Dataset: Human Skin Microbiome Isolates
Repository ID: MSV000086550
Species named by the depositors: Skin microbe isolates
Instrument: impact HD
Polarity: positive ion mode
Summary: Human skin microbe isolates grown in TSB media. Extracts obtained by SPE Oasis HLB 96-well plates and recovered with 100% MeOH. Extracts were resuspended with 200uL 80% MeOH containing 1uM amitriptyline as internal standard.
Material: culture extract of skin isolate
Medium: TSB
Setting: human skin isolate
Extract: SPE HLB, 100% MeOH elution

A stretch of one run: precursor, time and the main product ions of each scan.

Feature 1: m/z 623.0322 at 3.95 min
mass/charge	rel_int
70.026	6
116.039	11
183.126	41
188.023	6
206.036	12
211.124	34
229.136	11
273.120	51
274.124	7
289.930	8
301.116	35
302.119	5
326.195	11
331.944	11
351.950	9
353.946	5
393.963	22
398.175	12
413.970	13
415.966	13
455.982	19
457.978	6
475.990	21
477.985	38
540.004	100
541.005	10
558.015	32
623.032	87

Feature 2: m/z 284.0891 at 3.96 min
mass/charge	rel_int
140.021	7
167.036	77
168.039	10
185.048	100
186.051	9
195.033	7
213.046	20
238.080	19

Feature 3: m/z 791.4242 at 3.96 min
mass/charge	rel_int
171.038	4
183.127	25
184.130	4
211.124	13
229.137	100
230.139	12
244.113	7
258.046	7
325.129	71
326.133	11
326.197	6
353.126	58
354.128	13
439.286	15
440.290	4
450.182	15
563.271	10
791.424	7

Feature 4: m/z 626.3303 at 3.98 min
mass/charge	rel_int
70.026	10
116.040	16
183.126	76
184.130	10
188.023	17
206.036	27
211.124	54
212.127	8
229.136	10
273.120	100
274.123	18
301.117	60
302.119	12
326.196	14
398.174	17
399.177	6
623.032	17

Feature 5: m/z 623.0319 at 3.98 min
mass/charge	rel_int
70.026	10
116.039	16
183.126	76
184.130	6
188.023	15
206.035	25
211.124	54
212.127	5
229.136	10
273.120	100
274.123	14
301.117	62
302.119	9
326.195	14
331.943	4
393.963	9
398.174	18
413.969	5
415.966	5
455.982	7
475.990	8
477.985	13
540.004	36
558.016	12
623.032	33

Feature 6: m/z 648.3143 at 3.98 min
mass/charge	rel_int
70.026	3
86.060	1
116.040	2
169.109	2
183.125	3
211.123	2
215.120	1
217.099	3
229.136	9
244.112	4
245.110	1
251.119	4
296.090	3
297.123	2
324.085	10
326.197	2
348.180	6
349.182	1
437.180	3
438.170	8
439.173	2
505.251	9
506.256	2
551.258	25
552.261	6
553.265	2
604.322	2
648.312	100

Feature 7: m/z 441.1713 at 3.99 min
mass/charge	rel_int
167.036	11
185.048	34
186.051	4
195.033	7
212.062	7
213.045	28
248.101	10
266.113	100
267.116	22
280.130	23
296.089	22
297.092	4

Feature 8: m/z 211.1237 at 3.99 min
mass/charge	rel_int
70.027	5
98.026	7
115.024	5
138.100	5
140.020	5
154.049	8
166.042	5
167.036	12
168.043	6
169.052	100
170.055	9
185.048	10
192.047	5
193.054	82
194.058	8
211.123	7

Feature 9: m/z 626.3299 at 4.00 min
mass/charge	rel_int
70.026	11
116.040	16
183.126	74
184.130	10
188.023	17
206.036	28
211.124	50
212.127	9
229.136	10
273.120	100
274.123	18
301.116	59
302.119	11
326.196	14
398.174	15
399.177	5
623.031	26
624.033	6

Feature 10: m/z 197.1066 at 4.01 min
mass/charge	rel_int
70.026	39
72.040	4
80.996	4
91.019	5
98.027	43
100.043	10
106.977	5
108.036	36
111.995	6
116.958	5
124.082	50
124.989	5
126.000	10
137.044	7
141.111	9
143.045	4
148.985	5
153.040	18
154.048	100
155.052	8
169.109	31
180.082	10
184.077	6
197.104	47

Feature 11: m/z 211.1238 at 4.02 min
mass/charge	rel_int
70.026	14
86.060	11
98.026	23
114.060	11
127.059	4
138.100	16
140.020	9
153.039	4
154.048	21
155.130	5
167.037	21
168.043	7
169.052	100
170.056	6
183.126	14
185.048	5
192.045	6
193.053	88
194.059	6
211.124	21

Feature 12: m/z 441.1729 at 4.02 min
mass/charge	rel_int
167.036	12
185.048	32
195.034	8
213.046	26
266.113	19
280.130	100
281.133	20
296.090	5
308.127	5

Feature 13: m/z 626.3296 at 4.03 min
mass/charge	rel_int
70.026	9
116.040	14
183.126	48
184.130	7
188.024	11
206.036	19
211.124	33
212.128	5
229.135	11
273.120	66
274.123	10
301.116	34
302.120	7
326.195	10
398.174	8
478.986	5
541.007	12
622.027	6
623.031	100
624.034	26

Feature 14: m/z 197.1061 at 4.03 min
mass/charge	rel_int
70.026	53
72.043	14
91.020	8
98.027	31
100.041	12
107.027	13
108.035	25
109.042	6
111.992	7
121.044	8
124.081	44
124.989	6
126.003	10
136.992	5
140.018	6
141.111	11
153.040	22
154.047	100
155.051	13
156.050	7
169.109	36
180.058	5
180.081	7
195.087	7
197.105	36

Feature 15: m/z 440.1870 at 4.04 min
mass/charge	rel_int
167.036	9
185.048	26
195.033	7
213.046	19
280.130	100
281.132	26
308.127	8

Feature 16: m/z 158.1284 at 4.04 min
mass/charge	rel_int
74.971	10
82.945	5
83.979	11
92.986	26
98.987	5
112.961	7
115.023	12
117.025	12
128.021	5
130.036	100
130.974	11
131.039	5
132.051	15
143.045	14
148.987	4
158.128	5

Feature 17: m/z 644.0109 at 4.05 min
mass/charge	rel_int
70.026	24
116.040	31
120.052	6
169.109	6
183.126	25
184.130	7
197.109	5
211.123	31
213.105	6
215.121	10
217.109	8
220.090	7
229.135	42
230.135	6
244.117	13
245.108	8
263.125	7
287.172	100
288.177	30
310.147	6
315.169	24
316.171	13
326.191	7
355.158	7
491.245	6
641.331	5
641.373	6
644.008	11

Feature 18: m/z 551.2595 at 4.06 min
mass/charge	rel_int
147.049	5
185.049	8
213.046	10
244.112	12
264.097	28
265.101	4
280.130	100
281.133	23
292.093	13
308.126	28
309.130	7

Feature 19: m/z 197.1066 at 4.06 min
mass/charge	rel_int
70.026	37
72.042	15
81.034	4
98.027	57
98.941	5
100.042	13
108.036	24
124.082	53
126.010	5
135.062	5
137.042	6
141.110	18
153.039	18
154.047	100
169.110	39
182.065	4
195.088	7
197.105	59

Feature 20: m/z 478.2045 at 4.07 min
mass/charge	rel_int
70.028	8
105.000	100
106.006	8
110.041	6
116.040	16
120.050	9
129.074	6
146.008	6
185.046	4
186.078	6
212.108	24
213.049	5
213.112	5
231.106	40
232.110	8
250.162	8
259.102	7
267.072	21
268.057	24
269.057	5
335.139	68
336.143	21
337.149	4
342.185	4
351.114	5
381.149	4
476.283	28
478.203	45

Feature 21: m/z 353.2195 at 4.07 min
mass/charge	rel_int
70.026	8
105.040	5
110.037	5
116.038	12
130.970	5
146.034	4
167.039	4
175.062	5
175.090	4
179.083	4
181.076	5
188.063	6
193.074	29
203.087	17
208.090	12
217.140	4
223.030	5
235.149	10
237.141	6
254.101	9
259.155	17
263.071	4
273.059	7
291.077	17
292.082	4
335.205	11
351.203	34
353.220	100

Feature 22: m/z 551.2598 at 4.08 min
mass/charge	rel_int
147.050	5
185.049	8
213.046	11
244.112	11
264.097	29
280.130	100
281.133	22
292.095	12
308.126	29
309.129	9

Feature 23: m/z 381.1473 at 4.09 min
mass/charge	rel_int
77.001	4
105.001	100
106.004	11
116.040	6
146.008	15
163.036	5
185.048	9
191.085	5
195.033	5
209.096	23
213.044	6
231.106	22
232.109	5
237.094	12
280.130	12
304.106	18
381.147	22

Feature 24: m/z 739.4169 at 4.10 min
mass/charge	rel_int
70.026	6
183.126	19
206.036	4
211.124	11
217.115	4
229.136	100
230.139	13
244.112	4
245.109	5
273.120	60
274.124	11
301.117	59
302.120	10
353.220	5
360.182	4
376.214	4
398.174	31
399.182	7
407.196	16
408.201	4
439.285	8
473.271	24
474.275	7
644.011	8

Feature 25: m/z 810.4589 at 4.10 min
mass/charge	rel_int
211.102	5
217.114	5
229.137	5
245.111	9
279.155	5
310.177	8
338.175	20
342.170	5
360.183	5
376.214	15
377.218	4
473.271	100
474.275	30
475.277	5
810.457	5

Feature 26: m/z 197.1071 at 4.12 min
mass/charge	rel_int
70.025	38
71.030	4
72.042	9
98.027	46
100.042	11
108.036	5
124.082	27
125.038	4
125.087	5
126.008	4
126.049	5
141.111	20
152.080	6
153.040	14
154.048	100
155.049	11
156.054	6
169.108	22
180.081	7
182.063	4
197.107	38

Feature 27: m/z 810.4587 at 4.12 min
mass/charge	rel_int
211.103	8
217.114	4
245.111	7
279.154	5
310.179	9
338.176	18
339.180	4
342.172	5
360.180	6
376.215	13
473.271	100
474.274	30
475.276	6
810.461	5

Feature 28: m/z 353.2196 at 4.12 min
mass/charge	rel_int
84.042	4
86.061	6
98.028	4
110.040	8
116.040	15
117.042	7
121.046	5
129.037	5
130.035	4
130.972	6
141.076	4
145.074	4
147.088	5
185.046	6
185.109	5
193.018	5
208.095	6
228.113	4
229.134	4
237.137	5
254.101	5
259.150	4
273.114	4
351.133	6
351.202	29
353.220	100

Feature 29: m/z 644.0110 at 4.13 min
mass/charge	rel_int
70.026	24
116.039	44
120.052	12
183.125	38
211.124	23
217.113	14
229.136	100
244.114	17
245.103	17
255.096	23
263.125	12
267.117	18
280.128	20
292.152	35
326.200	23
369.183	15
388.215	13
417.207	49
418.214	12
461.267	33
473.270	12
495.249	12
496.258	15
531.274	67
532.282	19
641.292	25
642.299	12
644.007	21

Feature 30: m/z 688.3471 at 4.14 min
mass/charge	rel_int
70.026	5
116.040	7
183.126	41
184.129	5
211.124	37
212.127	4
229.137	9
268.057	12
326.196	18
327.199	4
335.139	100
336.142	23
363.135	42
364.138	11
460.193	9

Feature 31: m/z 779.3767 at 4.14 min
mass/charge	rel_int
226.100	11
229.136	5
280.130	67
281.133	14
308.127	100
309.130	23
355.153	6
472.238	15
473.241	5

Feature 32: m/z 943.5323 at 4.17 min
mass/charge	rel_int
84.992	7
109.069	7
129.025	11
140.990	26
147.039	15
159.004	10
161.106	7
163.035	10
163.123	7
177.141	12
189.143	10
201.144	8
203.158	22
207.154	9
215.160	8
217.176	15
219.156	9
221.171	12
233.171	7
247.190	10
405.344	14
423.355	100
424.358	34
441.367	91
442.371	31
443.373	7
599.396	15
600.395	9

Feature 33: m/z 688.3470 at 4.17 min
mass/charge	rel_int
116.040	7
183.126	41
184.129	5
211.124	38
212.128	6
229.136	10
240.058	4
268.056	11
326.196	16
335.139	100
336.142	24
363.136	43
364.141	13
460.191	9

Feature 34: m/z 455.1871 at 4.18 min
mass/charge	rel_int
167.035	9
185.049	28
195.034	8
212.062	10
213.047	23
214.049	4
280.130	100
281.133	26
296.089	22
297.092	5
308.125	7

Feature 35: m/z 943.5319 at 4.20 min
mass/charge	rel_int
129.025	11
140.990	24
147.040	12
159.003	11
163.123	11
177.139	7
193.136	8
201.143	8
203.160	20
207.153	8
215.159	9
217.175	13
219.154	12
229.135	14
229.178	7
233.172	9
247.191	9
323.087	7
326.199	9
360.182	8
405.344	14
423.355	100
424.357	24
441.368	96
442.370	30
473.272	14
599.390	13
600.399	8

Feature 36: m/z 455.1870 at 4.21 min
mass/charge	rel_int
167.035	8
185.048	23
195.032	5
213.045	19
280.130	100
281.133	23
296.089	11
308.130	5

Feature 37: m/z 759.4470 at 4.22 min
mass/charge	rel_int
120.051	5
160.087	13
217.114	7
245.111	11
259.164	22
260.167	4
279.156	7
287.161	13
342.171	5
344.170	5
360.182	5
376.214	18
377.218	4
473.271	100
474.275	30
475.275	6
756.356	10
757.363	6

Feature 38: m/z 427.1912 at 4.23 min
mass/charge	rel_int
167.036	8
185.049	32
195.033	5
212.063	6
213.046	24
214.051	5
252.058	4
262.119	5
268.092	4
280.130	100
281.132	21
308.126	6

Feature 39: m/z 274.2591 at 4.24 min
mass/charge	rel_int
70.026	4
76.967	2
85.066	2
88.040	8
91.019	2
102.059	5
106.053	6
117.039	4
144.019	2
191.063	2
212.220	3
218.092	4
230.233	5
256.246	18
274.259	100

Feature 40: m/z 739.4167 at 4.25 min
mass/charge	rel_int
70.026	5
183.126	14
211.125	10
229.136	100
230.140	13
273.120	28
274.122	4
301.116	33
302.119	7
398.174	17
399.178	4
439.285	7
473.272	5
644.010	6

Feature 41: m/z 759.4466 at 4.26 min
mass/charge	rel_int
344.170	5
376.215	6
391.201	100
392.204	23
473.272	27
474.274	8
756.361	7

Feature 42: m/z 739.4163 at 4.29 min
mass/charge	rel_int
70.025	6
183.127	20
211.124	12
229.136	100
230.139	13
273.120	21
301.117	29
302.116	5
391.203	5
398.174	21
399.177	5
439.286	7
473.270	8
644.009	15
645.016	4

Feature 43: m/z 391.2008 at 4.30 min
mass/charge	rel_int
70.025	1
86.059	1
95.051	1
110.038	1
120.049	2
124.047	1
129.072	1
130.973	1
148.986	3
155.058	1
169.051	1
197.108	2
207.108	1
211.999	2
239.993	15
247.076	1
258.005	15
340.159	1
373.169	1
389.210	7
391.200	100

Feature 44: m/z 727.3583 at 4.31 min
mass/charge	rel_int
116.039	7
183.126	35
184.131	4
211.124	47
212.126	7
229.136	10
307.071	9
326.195	22
327.199	5
374.153	100
375.155	29
402.148	45
403.153	13
499.203	6

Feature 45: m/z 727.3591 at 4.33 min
mass/charge	rel_int
116.040	8
183.126	41
184.130	5
211.124	44
212.127	5
229.136	7
307.071	9
326.196	19
327.198	4
374.152	100
375.156	25
402.149	35
403.150	11
499.205	6

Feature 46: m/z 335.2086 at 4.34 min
mass/charge	rel_int
105.038	5
130.971	9
166.997	8
174.103	9
220.111	13
317.200	7
333.155	10
333.198	6
335.208	100

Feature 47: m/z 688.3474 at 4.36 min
mass/charge	rel_int
70.026	4
116.039	13
183.126	57
184.130	7
211.124	51
212.126	8
229.136	7
250.045	7
268.056	33
269.059	5
326.196	15
327.198	4
335.139	100
336.142	23
363.136	51
364.138	14
460.192	10
461.196	4

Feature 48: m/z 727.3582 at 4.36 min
mass/charge	rel_int
116.041	8
183.127	37
211.124	44
212.126	7
229.137	6
307.070	10
326.195	22
327.200	4
374.152	100
375.155	29
402.148	36
403.151	11
499.202	7

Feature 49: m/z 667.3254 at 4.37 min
mass/charge	rel_int
213.045	4
264.097	100
265.101	19
292.094	99
293.098	21
473.271	10

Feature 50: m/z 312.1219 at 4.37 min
mass/charge	rel_int
167.036	61
168.039	8
185.048	100
186.052	10
195.033	9
213.046	27
248.101	16
266.113	58
267.116	7

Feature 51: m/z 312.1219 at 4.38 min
mass/charge	rel_int
167.036	64
168.039	8
181.052	4
185.048	100
186.051	13
195.034	7
213.046	23
248.101	16
266.113	45
267.117	6
